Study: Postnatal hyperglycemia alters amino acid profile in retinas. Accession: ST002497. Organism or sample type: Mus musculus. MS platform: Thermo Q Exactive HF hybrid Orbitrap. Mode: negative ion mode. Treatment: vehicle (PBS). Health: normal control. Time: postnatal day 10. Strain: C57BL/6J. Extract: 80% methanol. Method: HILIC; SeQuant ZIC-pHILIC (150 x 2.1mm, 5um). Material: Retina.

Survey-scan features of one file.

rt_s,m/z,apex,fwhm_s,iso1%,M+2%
781,91.0367,1.5e4,27,-,-
781,351.0370,1.5e4,14,-,-
782,266.9671,1.1e5,15,-,-
782,532.8409,4.2e4,23,-,-
782,308.9679,4.1e4,22,-,-
782,217.0550,2.8e4,14,-,-
782,267.0352,2.0e4,14,-,-
782,730.7597,1.6e4,12,-,-
782,166.9739,1.2e4,15,-,-
784,275.0212,7.4e4,9,16,-
784,434.8636,4.9e4,26,-,-
784,534.8044,3.5e4,18,-,-
784,78.9452,2.6e4,16,-,-
784,222.8826,2.2e4,28,-,-
784,274.0246,1.7e4,10,-,-
784,154.9950,1.6e4,11,-,-
784,652.7997,1.3e4,23,-,-
784,308.9915,1.3e4,9,-,-
785,71.0126,9.6e4,14,-,-
785,454.8380,3.8e4,30,-,-
785,72.9918,3.5e4,14,-,-
785,303.0117,2.8e4,12,-,-
785,152.9259,2.6e4,43,-,-
785,630.8178,2.6e4,18,-,-
785,164.9851,1.9e4,16,-,-
785,554.8226,1.8e4,26,-,-
785,190.9506,1.4e4,15,-,-
785,728.7949,1.1e4,15,-,-
786,198.9169,3.8e4,37,-,-
786,252.9724,3.0e4,11,-,-
786,350.9496,1.6e4,15,-,-
786,574.7967,1.3e4,22,-,-
786,133.4351,1.1e4,16,-,-
788,266.9577,3.2e4,14,-,-
788,356.8611,2.9e4,33,-,-
788,276.8947,2.2e4,35,-,-
788,196.9277,2.1e4,12,-,-
788,255.0745,1.5e4,19,-,-
788,338.9881,1.4e4,12,-,-
789,272.9469,4.1e4,20,-,-
789,222.8799,1.7e4,15,-,-
789,91.0054,1.5e4,29,-,-
789,543.0301,1.4e4,12,-,-
789,294.9052,1.3e4,33,-,-
789,197.8940,1.2e4,29,-,-
791,96.9852,8.9e4,30,-,-
791,196.8938,8.7e4,36,-,-
791,107.0350,3.4e4,7,-,-
793,336.8870,5.9e4,32,-,-
793,316.9536,2.4e4,17,-,-
793,484.9865,2.1e4,12,-,-
793,236.9872,1.9e4,24,-,-
793,131.0337,1.5e4,21,-,-
793,662.9890,1.3e4,13,-,-
793,408.9913,1.2e4,11,-,-
793,199.0002,1.2e4,23,-,-
793,256.9169,1.2e4,46,-,-
795,417.0200,3.0e4,14,-,-
795,394.8459,2.9e4,36,-,-
795,203.0664,2.2e4,15,-,-
795,96.9605,1.8e4,15,-,-
795,98.9654,1.7e4,10,-,-
795,603.9656,1.5e4,17,-,-
795,176.9426,1.2e4,36,-,-
795,350.9006,1.2e4,32,-,-
796,314.8796,7.8e4,36,-,-
796,236.9020,6.3e4,45,-,-
796,535.0371,5.8e4,14,19,-
796,272.9234,4.7e4,50,-,-
796,446.9762,2.7e4,10,-,-
796,456.8457,1.6e4,25,-,-
797,78.9454,1.2e4,18,-,-
799,319.0430,1.0e5,15,8,-
799,503.1616,2.0e4,21,-,-
799,332.8902,1.8e4,24,-,-
799,782.9837,1.4e4,14,-,-
799,280.0128,1.3e4,14,-,-
799,625.9474,1.2e4,21,-,-
800,174.9364,1.7e4,35,-,-
800,426.9133,1.7e4,16,-,-
800,497.0549,1.7e4,14,-,-
802,98.9546,1.9e4,49,-,-
803,500.9719,7.8e4,13,13,-
803,685.0066,4.7e4,14,15,-
803,663.0251,3.3e4,13,-,-
803,706.9884,2.2e4,16,-,-
803,161.0080,2.2e4,17,-,-
803,564.8009,1.5e4,16,-,-
803,321.0630,1.4e4,14,-,-
803,228.9805,1.2e4,31,-,-
805,346.9472,6.7e4,17,-,-
805,364.9579,2.1e4,18,-,-
805,480.9720,2.0e4,16,-,-
805,565.2895,1.9e4,14,-,-
805,175.9454,1.8e4,57,-,-
805,274.1404,1.6e4,21,-,-
805,389.9580,1.4e4,11,-,-
805,312.9771,1.2e4,11,-,-
805,222.8846,1.2e4,8,-,-
806,304.9910,8.0e4,17,-,-
806,560.1402,6.4e4,14,18,-
806,135.0568,5.6e4,17,-,-
806,415.0361,5.4e4,13,18,-
806,587.0298,5.2e4,14,19,-
806,390.9545,4.9e4,13,-,-
806,266.0877,4.8e4,13,-,-
806,263.0379,4.8e4,14,-,-
806,423.0220,4.1e4,10,-,-
806,328.9367,3.9e4,16,-,-
806,396.9914,3.1e4,16,-,-
806,482.1018,2.9e4,20,-,-
806,314.0184,2.9e4,17,-,-
806,320.9963,2.5e4,15,-,-
806,207.0671,2.3e4,13,-,-
806,414.0187,2.3e4,13,-,-
806,323.0281,1.9e4,14,-,-
806,91.0363,1.7e4,50,-,-
806,320.0747,1.4e4,10,-,-
806,212.8338,1.1e4,25,-,-
807,201.0371,7.0e4,14,8,-
807,161.0444,6.0e4,17,-,-
807,394.0669,5.4e4,11,-,-
807,359.1192,3.6e4,11,-,-
807,310.9879,2.7e4,15,-,-
807,418.9734,2.0e4,17,-,-
807,279.5660,2.0e4,13,-,-
807,285.0185,1.7e4,12,-,-
807,179.0110,1.6e4,15,-,-
807,364.0649,1.5e4,14,-,-
807,181.0132,1.5e4,23,-,-
807,302.1466,1.3e4,12,-,-
807,125.0232,1.2e4,17,-,-
807,367.1049,1.2e4,10,-,-
809,355.0100,3.8e4,20,-,-
809,388.9652,1.6e4,15,-,-
809,235.0129,1.4e4,15,-,-
809,228.9957,1.2e4,15,-,-
810,319.0366,4.7e4,15,-,-
810,93.0177,4.0e4,26,-,-
810,135.0010,2.6e4,33,-,-
810,181.0217,2.5e4,5,-,-
810,404.0133,1.9e4,14,-,-
810,241.0299,1.7e4,14,-,-
810,276.0065,1.2e4,11,-,-
812,271.9995,5.5e4,15,13,-
812,369.9761,1.7e4,14,-,-
812,199.0061,1.5e4,60,-,-
812,361.0069,1.4e4,20,-,-
812,415.0752,1.3e4,12,-,-
812,206.9612,1.1e4,21,-,-
813,570.0728,1.2e4,12,-,-
814,317.0984,2.2e4,12,-,-
814,282.0838,2.0e4,14,-,-
816,482.0091,8.4e4,18,-,-
816,481.0498,4.6e4,15,15,-
816,152.0011,4.4e4,15,-,-
816,519.9941,3.3e4,15,-,-
816,362.1735,2.9e4,12,-,-
816,558.0044,2.7e4,16,-,-
816,747.0915,2.1e4,11,-,-
817,363.0475,6.5e4,14,-,-
817,725.1090,5.7e4,12,24,-
817,440.0273,4.7e4,15,-,-
817,579.9864,4.1e4,18,14,-
817,181.0223,3.7e4,12,-,-
817,699.9456,1.2e4,18,-,-
819,170.9958,3.2e4,86,-,-
819,536.0686,2.6e4,12,-,-
819,393.0071,1.4e4,15,-,-
819,282.9620,1.3e4,14,-,-
819,677.9640,1.2e4,18,-,-
820,93.0177,3.8e4,7,-,-
820,406.0141,2.7e4,14,-,-
820,362.1779,1.4e4,14,-,-
821,289.1148,9.6e4,14,11,-
821,262.9625,3.0e4,13,-,-
821,601.9684,1.8e4,15,-,-
821,387.0918,1.2e4,11,-,-
823,132.0290,4.7e4,16,-,-
823,503.9914,3.0e4,15,-,-
823,742.0686,2.6e4,17,32,-
823,666.1414,2.0e4,11,-,-
823,500.0826,1.9e4,9,-,-
823,416.9656,1.8e4,18,-,-
823,622.0805,1.4e4,14,-,-
823,356.9893,1.1e4,16,-,-
824,309.5058,1.8e4,11,-,-
825,93.0177,3.8e4,6,-,-
825,254.9906,2.1e4,13,-,-
827,443.0160,4.7e4,17,-,-
827,336.9993,2.0e4,24,-,-
827,199.0003,1.2e4,14,-,-
827,490.0794,1.1e4,18,-,-
829,196.9278,2.6e4,25,-,-
829,511.1048,2.5e4,16,-,-
829,160.9609,2.1e4,14,-,-
829,476.9579,1.7e4,16,-,-
829,479.0370,1.5e4,18,-,-
829,519.0518,1.3e4,13,-,-
830,461.0267,9.2e4,17,15,-
830,459.0654,4.0e4,11,14,-
830,423.0418,3.4e4,14,13,-
830,495.1102,2.5e4,18,29,-
830,154.9739,2.4e4,17,-,-
830,98.9656,1.8e4,53,-,-
830,347.0468,1.7e4,17,-,-
830,521.0189,1.4e4,11,-,-
830,226.0349,1.3e4,14,-,-
830,350.1023,1.3e4,12,-,-
830,403.0072,1.3e4,14,-,-
830,535.1181,1.2e4,8,-,-
831,325.0648,7.8e4,14,13,-
831,130.0315,3.2e4,14,-,-
831,281.0039,2.5e4,17,-,-
831,96.0079,2.3e4,16,-,-
831,445.0236,1.5e4,14,-,-
831,513.1206,1.2e4,17,-,-
833,489.0762,6.9e4,18,-,-
833,241.0112,5.1e4,14,-,-
833,373.0649,3.9e4,14,-,-
833,378.9809,3.4e4,18,-,-
833,137.0394,2.3e4,12,-,-
833,395.0467,1.2e4,16,-,-
834,302.9859,2.4e4,10,-,-
834,91.0387,1.7e4,24,-,-
834,545.1026,1.3e4,11,-,-
834,318.0936,1.3e4,16,-,-
835,523.0574,3.1e4,17,18,-
835,297.0700,2.4e4,16,-,-
837,94.9623,2.2e4,11,-,-
837,152.9851,2.1e4,14,-,-
837,332.0206,1.9e4,15,-,-
837,451.0693,1.8e4,15,-,-
837,527.0645,1.7e4,15,-,-
837,545.0395,1.4e4,14,-,-
838,447.0621,2.7e4,17,-,-
838,261.0723,2.6e4,14,-,-
841,106.0398,5.9e4,8,-,-
841,349.0536,1.8e4,25,-,-
841,665.2151,1.4e4,18,-,-
841,469.0441,1.2e4,15,-,-
842,241.0588,6.1e4,35,-,-
842,118.9973,5.6e4,21,-,-
842,107.0350,2.2e4,15,-,-
842,625.1602,1.1e4,11,-,-
844,80.9639,7.2e4,8,-,-
844,149.0080,3.5e4,17,-,-
844,192.9186,2.6e4,30,-,-
844,316.8871,2.0e4,24,-,-
844,270.9344,1.8e4,25,-,-
844,456.8459,1.3e4,15,-,-
844,134.9719,1.2e4,26,-,-
845,194.9049,3.7e4,53,-,-
845,271.0567,3.5e4,11,-,-
845,330.9012,2.8e4,24,-,-
845,220.8990,2.6e4,26,-,-
845,94.9960,2.5e4,14,-,-
845,348.9116,2.3e4,22,-,-
845,380.8508,1.4e4,15,-,-
845,387.0444,1.2e4,14,-,-
846,252.9237,9.9e4,26,-,-
846,247.0566,5.0e4,11,12,-
846,358.8689,1.9e4,21,-,-
846,214.9386,1.7e4,28,-,-
846,312.8905,1.5e4,22,-,-
848,535.0843,9.7e4,15,38,-
848,136.9609,5.9e4,51,-,-
848,238.9097,5.6e4,36,-,-
848,196.9279,4.3e4,19,-,-
848,175.0237,2.9e4,32,-,-
848,234.9130,2.7e4,25,-,-
848,264.9079,2.5e4,24,-,-
848,300.8844,1.7e4,22,-,-
848,356.3868,1.5e4,13,46,-
848,232.9240,1.3e4,22,-,-
848,396.8536,1.1e4,19,-,-
848,294.0285,1.1e4,14,-,-
849,93.0177,4.0e4,28,-,-
849,288.0833,3.5e4,17,-,-
849,156.9419,3.4e4,33,-,-
849,304.0783,2.9e4,13,-,-
849,166.9563,2.5e4,36,-,-
849,154.9462,2.1e4,23,-,-
849,236.9207,2.0e4,28,-,-
849,96.9859,1.7e4,12,-,-
851,146.0447,1.1e5,15,6,-
851,224.9151,7.6e4,26,-,-
851,190.0347,7.4e4,14,-,-
851,162.9589,5.4e4,29,-,-
851,260.8918,5.0e4,25,-,-
851,188.9383,4.1e4,26,-,-
851,228.9311,2.6e4,26,-,-
851,94.9628,2.4e4,22,-,-
851,222.9141,1.6e4,25,-,-
851,132.8666,1.5e4,35,-,-
851,340.9301,1.5e4,25,-,-
851,338.8690,1.2e4,25,-,-
852,235.9529,4.2e4,25,-,-
852,200.9854,2.0e4,32,-,-
852,258.8908,1.5e4,21,-,-
852,185.0809,1.3e4,31,-,-
852,174.9536,1.2e4,23,-,-
854,184.9669,3.5e4,43,-,-
854,205.8316,1.2e4,39,-,-
855,122.9663,3.6e4,32,-,-
855,173.9564,1.7e4,25,-,-
855,202.9329,1.3e4,36,-,-
855,358.8593,1.2e4,14,-,-
856,94.9630,2.2e4,5,-,-
856,96.9514,1.7e4,5,-,-
858,168.9801,5.6e4,14,-,-
858,94.9964,2.5e4,12,-,-
858,353.0040,2.5e4,11,-,-
858,336.8774,2.0e4,18,-,-
858,314.8953,2.0e4,18,-,-
858,348.9024,1.8e4,13,-,-
858,203.8335,1.4e4,41,-,-
859,262.9528,4.9e4,38,-,-
859,238.9002,3.8e4,17,-,-
859,260.8824,2.2e4,16,-,-
860,270.9249,8.0e4,14,-,-
860,254.9032,1.2e4,20,-,-
862,226.9411,1.2e4,14,-,-
864,244.9518,8.5e4,12,-,-
864,165.0393,7.8e4,42,-,-
864,205.0345,4.7e4,20,10,-
864,93.0177,3.9e4,11,-,-
864,275.0881,2.6e4,14,-,-
864,96.9415,2.0e4,14,-,-
864,91.0050,1.6e4,28,-,-
864,322.9292,1.6e4,16,-,-
864,677.0901,1.4e4,19,-,-
864,390.9811,1.2e4,27,-,-
866,293.5334,1.3e4,15,-,-
866,298.0230,1.2e4,16,-,-
868,260.1246,1.1e4,16,-,-
869,80.9640,8.1e4,318,-,-
869,246.0613,6.9e4,12,10,-
869,655.1090,4.2e4,18,22,-
869,753.0832,1.3e4,22,-,-
870,588.0751,4.9e4,14,19,-
870,254.9810,3.0e4,18,-,-
870,203.0424,2.7e4,14,-,-
870,610.8748,1.3e4,14,-,-
871,306.0662,1.0e5,15,21,-
871,714.2449,2.8e4,12,37,-
871,682.1119,1.9e4,14,42,-
871,710.1140,1.7e4,17,-,-
871,673.0584,1.7e4,14,26,64
873,93.0177,4.2e4,21,-,-
873,210.9714,4.2e4,18,-,-
873,229.0459,2.1e4,12,-,-
873,270.9385,1.7e4,13,-,-
873,287.9528,1.6e4,26,-,-
873,611.4201,1.3e4,12,-,-
875,709.1111,6.2e4,19,-,-
877,288.9492,6.4e4,19,-,-
877,731.0968,2.4e4,22,36,-
877,404.0435,1.5e4,12,-,-
878,94.9963,2.2e4,16,-,-
878,91.0366,1.6e4,35,-,-
878,228.9204,1.2e4,16,-,-
879,204.9980,6.3e4,18,10,-
879,482.9610,5.1e4,21,10,-
879,313.0035,3.2e4,27,-,-
879,186.9639,2.4e4,27,-,-
879,330.8917,1.5e4,8,-,-
879,273.0013,1.4e4,10,-,-
879,554.1230,1.2e4,12,-,-
881,252.9141,1.0e5,8,-,-
881,348.9022,5.1e4,7,14,-
881,230.9631,4.5e4,10,-,-
881,264.9419,4.4e4,7,-,-
881,271.9244,2.4e4,8,20,-
881,272.9210,2.3e4,8,-,-
881,298.0270,1.6e4,14,-,-
881,260.8823,1.4e4,12,-,-
881,370.9686,1.2e4,9,-,-
882,272.9139,6.6e4,23,-,-
882,254.9031,4.4e4,24,-,-
882,282.9526,3.8e4,12,-,-
882,306.9972,2.3e4,20,-,-
882,132.0554,1.2e4,25,-,-
882,358.8496,1.1e4,16,-,-
883,175.9359,2.7e4,20,-,-
885,91.0047,1.4e4,17,-,-
886,194.9749,1.0e5,7,-,-
886,118.9170,4.3e4,39,-,-
886,107.0350,3.9e4,11,-,-
886,302.9658,3.0e4,15,-,-
886,220.5040,2.1e4,13,-,-
886,135.0300,1.8e4,24,-,-
886,314.8857,1.5e4,19,-,-
887,96.9422,7.4e4,7,-,-
887,198.9180,2.5e4,13,-,-
887,180.5206,2.3e4,20,-,-
887,561.9659,1.7e4,19,-,-
887,412.8530,1.6e4,12,-,-
887,178.9116,1.2e4,12,-,-
887,248.9727,1.2e4,121,-,-
